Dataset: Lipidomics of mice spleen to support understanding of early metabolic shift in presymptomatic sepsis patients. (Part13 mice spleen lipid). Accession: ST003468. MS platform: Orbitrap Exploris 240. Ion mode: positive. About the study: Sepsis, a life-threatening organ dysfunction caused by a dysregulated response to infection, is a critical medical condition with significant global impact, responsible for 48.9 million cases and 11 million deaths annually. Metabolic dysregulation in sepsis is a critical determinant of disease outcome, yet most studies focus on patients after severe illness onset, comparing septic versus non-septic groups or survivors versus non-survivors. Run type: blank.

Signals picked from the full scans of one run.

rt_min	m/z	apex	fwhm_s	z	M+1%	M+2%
18.80	466.374	5.0e4	13	-	-	-
18.81	779.578	7.3e4	30	-	-	-
18.81	553.408	7.1e4	134	-	-	-
18.81	875.318	6.5e4	20	-	-	-
18.81	864.636	5.5e4	7	-	-	-
18.82	695.522	8.5e4	7	-	-	-
18.82	844.616	5.0e4	18	-	-	-
18.83	726.532	6.5e4	14	-	-	-
18.83	425.364	6.1e4	137	-	-	-
18.84	1071.792	8.7e4	28	-	-	-
18.85	474.380	7.6e4	169	-	-	-
18.85	447.346	7.1e4	276	-	-	-
18.85	806.595	7.0e4	5	-	-	-
18.85	743.547	6.5e4	7	-	-	-
18.85	776.572	6.2e4	14	-	-	-
18.85	475.414	4.7e4	7	-	-	-
18.86	723.582	6.8e4	29	-	-	-
18.86	766.559	6.2e4	6	-	-	-
18.86	856.634	5.6e4	12	-	-	-
18.86	792.084	5.5e4	5	-	-	-
18.86	205.086	5.4e4	63	-	-	-
18.86	485.388	5.1e4	7	-	-	-
18.86	402.270	5.1e4	7	-	-	-
18.86	659.514	4.9e4	15	-	-	-
18.86	601.374	4.7e4	5	-	-	-
18.87	778.584	1.2e5	32	-	-	-
18.87	759.673	9.1e4	55	-	-	-
18.87	1101.315	7.7e4	43	-	-	-
18.87	497.424	5.7e4	45	-	-	-
18.88	801.588	9.9e4	16	-	-	-
18.88	760.545	7.5e4	3	-	-	-
18.88	695.519	6.7e4	10	-	-	-
18.88	732.446	6.4e4	8	-	-	-
18.88	1014.751	6.0e4	9	-	-	-
18.88	1008.731	5.1e4	9	-	-	-
18.88	206.894	4.7e4	7	-	-	-
18.90	805.493	1.0e5	109	-	-	-
18.90	571.429	6.0e4	5	-	-	-
18.90	744.653	6.0e4	16	-	-	-
18.90	488.301	5.3e4	13	-	-	-
18.90	549.918	5.1e4	21	-	-	-
18.90	804.086	5.0e4	5	-	-	-
18.90	542.390	4.7e4	12	-	-	-
18.91	600.468	1.6e5	455	-	-	-
18.91	757.556	8.7e4	18	-	-	-
18.91	772.567	8.5e4	29	-	-	-
18.91	876.638	6.8e4	6	-	-	-
18.91	1130.336	5.3e4	7	-	-	-
18.92	690.500	9.0e4	76	-	-	-
18.92	262.050	4.6e4	24	-	-	-
18.93	1043.273	9.2e4	80	-	-	-
18.93	785.577	7.4e4	11	-	-	-
18.93	573.359	6.4e4	19	-	-	-
18.93	569.419	6.3e4	11	-	-	-
18.93	794.082	5.8e4	7	-	-	-
18.93	1159.357	5.3e4	9	-	-	-
18.94	830.611	6.2e4	9	-	-	-
18.94	953.582	5.7e4	66	-	-	-
18.94	798.927	5.0e4	8	-	-	-
18.94	516.374	4.9e4	20	-	-	-
18.95	836.958	1.3e5	25	-	-	-
18.95	665.499	1.2e5	52	-	-	-
18.95	624.138	8.1e4	92	-	-	-
18.95	585.443	7.7e4	18	-	-	-
18.95	965.714	6.3e4	15	-	-	-
18.95	808.592	5.7e4	8	-	-	-
18.95	237.083	5.5e4	6	-	-	-
18.95	726.532	4.7e4	14	-	-	-
18.96	693.510	6.0e4	8	-	-	-
18.96	905.658	5.4e4	3	-	-	-
18.96	447.904	5.1e4	11	-	-	-
18.96	801.717	4.8e4	7	-	-	-
18.97	755.553	7.1e4	4	-	-	-
18.97	875.986	6.8e4	67	-	-	-
18.97	789.079	6.3e4	5	-	-	-
18.98	211.144	1.7e5	218	-	-	-
18.98	876.318	5.2e4	8	-	-	-
18.98	601.472	4.8e4	9	-	-	-
18.99	711.398	8.2e4	199	-	-	-
18.99	658.477	5.8e4	5	-	-	-
18.99	675.507	4.9e4	8	-	-	-
19.01	287.200	9.8e4	185	-	-	-
19.01	760.549	8.9e4	22	-	-	-
19.01	488.396	6.4e4	136	-	-	-
19.01	385.179	6.2e4	163	-	-	-
19.01	673.495	6.2e4	8	-	-	-
19.01	710.521	5.9e4	12	-	-	-
19.01	551.345	5.6e4	5	-	-	-
19.02	848.628	7.9e4	12	1	74	-
19.02	894.661	7.6e4	40	-	-	-
19.02	1034.823	6.1e4	28	-	-	-
19.02	934.028	5.5e4	8	-	-	-
19.02	794.581	5.3e4	9	-	-	-
19.03	694.522	1.2e5	109	-	-	-
19.03	825.605	8.0e4	4	-	-	-
19.03	559.425	7.0e4	14	-	-	-
19.03	488.301	6.2e4	85	-	-	-
19.03	757.648	5.9e4	14	-	-	-
19.03	1041.635	5.7e4	32	-	-	-
19.03	732.447	5.6e4	8	-	-	-
19.03	498.363	5.1e4	12	-	-	-
19.04	875.652	9.7e4	12	-	-	-
19.04	898.668	7.6e4	30	-	-	-
19.04	565.855	6.3e4	32	-	-	-
19.04	521.829	6.3e4	37	-	-	-
19.04	673.414	5.8e4	33	-	-	-
19.04	488.872	4.9e4	8	-	-	-
19.05	798.923	5.7e4	6	-	-	-
19.05	920.558	5.4e4	10	-	-	-
19.06	991.735	8.8e4	16	-	-	-
19.07	1020.698	9.1e4	197	-	-	-
19.07	743.546	8.0e4	26	-	-	-
19.07	540.411	7.8e4	222	-	-	-
19.07	806.594	7.0e4	27	-	-	-
19.07	658.475	6.7e4	5	-	-	-
19.07	535.335	6.3e4	24	-	-	-
19.07	865.529	5.7e4	7	-	-	-
19.07	659.514	5.4e4	10	-	-	-
19.08	796.583	8.1e4	18	-	-	-
19.08	718.531	7.3e4	22	-	-	-
19.08	604.456	7.2e4	49	-	-	-
19.08	543.842	6.7e4	55	-	-	-
19.08	1080.792	4.9e4	11	-	-	-
19.09	643.820	5.4e4	12	-	-	-
19.09	795.585	4.9e4	8	-	-	-
19.10	549.918	6.1e4	13	-	-	-
19.10	1014.753	5.9e4	5	-	-	-
19.10	587.868	5.5e4	43	-	-	-
19.10	406.389	5.3e4	30	-	-	-
19.10	1049.801	5.1e4	7	-	-	-
19.10	804.088	4.7e4	6	-	-	-
19.11	908.552	9.5e4	276	-	-	-
19.11	914.347	8.6e4	27	-	-	-
19.11	895.334	7.5e4	47	-	-	-
19.11	847.618	6.9e4	22	-	-	-
19.11	477.302	5.4e4	13	-	-	-
19.11	1008.731	5.4e4	20	-	-	-
19.11	284.910	5.2e4	31	-	-	-
19.11	710.518	5.2e4	5	-	-	-
19.11	469.296	4.7e4	12	-	-	-
19.13	817.943	1.1e5	5	-	-	-
19.13	779.580	7.6e4	5	-	-	-
19.13	624.236	5.8e4	14	-	-	-
19.13	835.617	5.6e4	13	-	-	-
19.13	424.897	5.0e4	10	-	-	-
19.14	1101.815	7.6e4	12	-	-	-
19.14	356.909	6.2e4	33	-	-	-
19.14	830.610	5.8e4	13	-	-	-
19.14	695.521	5.6e4	5	-	-	-
19.14	603.453	5.5e4	13	-	-	-
19.14	783.575	5.2e4	5	-	-	-
19.15	1048.803	8.2e4	153	-	-	-
19.15	460.365	6.9e4	145	-	-	-
19.15	769.897	6.3e4	3	-	-	-
19.15	740.887	5.9e4	9	-	-	-
19.16	1035.681	7.7e4	242	-	-	-
19.16	787.075	6.3e4	5	-	-	-
19.17	724.538	9.4e4	144	-	-	-
19.17	849.630	6.6e4	10	-	-	-
19.17	856.969	6.6e4	12	-	-	-
19.17	821.601	6.2e4	7	-	-	-
19.17	541.450	5.6e4	72	-	-	-
19.17	584.358	5.5e4	9	-	-	-
19.17	979.765	4.9e4	12	-	-	-
19.18	980.595	1.0e5	276	-	-	-
19.18	1042.771	8.7e4	24	-	-	-
19.18	607.960	5.9e4	11	-	-	-
19.18	775.066	5.7e4	14	-	-	-
19.19	1159.356	5.9e4	26	-	-	-
19.19	573.441	4.9e4	28	-	-	-
19.19	717.524	4.9e4	5	-	-	-
19.20	793.581	6.4e4	15	-	-	-
19.20	898.669	6.4e4	10	-	-	-
19.20	702.016	6.0e4	7	-	-	-
19.20	803.922	5.5e4	7	-	-	-
19.20	614.409	4.9e4	8	-	-	-
19.20	914.013	4.9e4	9	-	-	-
19.20	818.275	4.9e4	8	-	-	-
19.20	611.628	4.8e4	16	-	-	-
19.20	343.132	4.7e4	9	-	-	-
19.21	494.442	7.5e4	245	-	-	-
19.21	760.229	6.4e4	11	-	-	-
19.21	226.180	5.0e4	14	-	-	-
19.21	1068.647	4.8e4	10	-	-	-
19.22	953.042	7.9e4	20	-	-	-
19.22	741.546	6.7e4	9	-	-	-
19.22	794.581	6.0e4	9	-	-	-
19.22	848.629	5.9e4	11	-	-	-
19.22	864.634	5.9e4	9	-	-	-
19.22	825.604	5.3e4	9	-	-	-
19.22	728.535	4.7e4	4	-	-	-
19.22	440.268	4.6e4	11	-	-	-
19.24	774.564	1.5e5	32	-	-	-
19.24	803.589	1.3e5	28	-	-	-
19.24	818.594	9.8e4	18	-	-	-
19.24	758.222	6.5e4	15	-	-	-
19.24	704.780	6.4e4	13	-	-	-
19.24	847.617	5.8e4	3	-	-	-
19.24	757.555	4.9e4	3	-	-	-
19.24	757.649	4.6e4	7	-	-	-
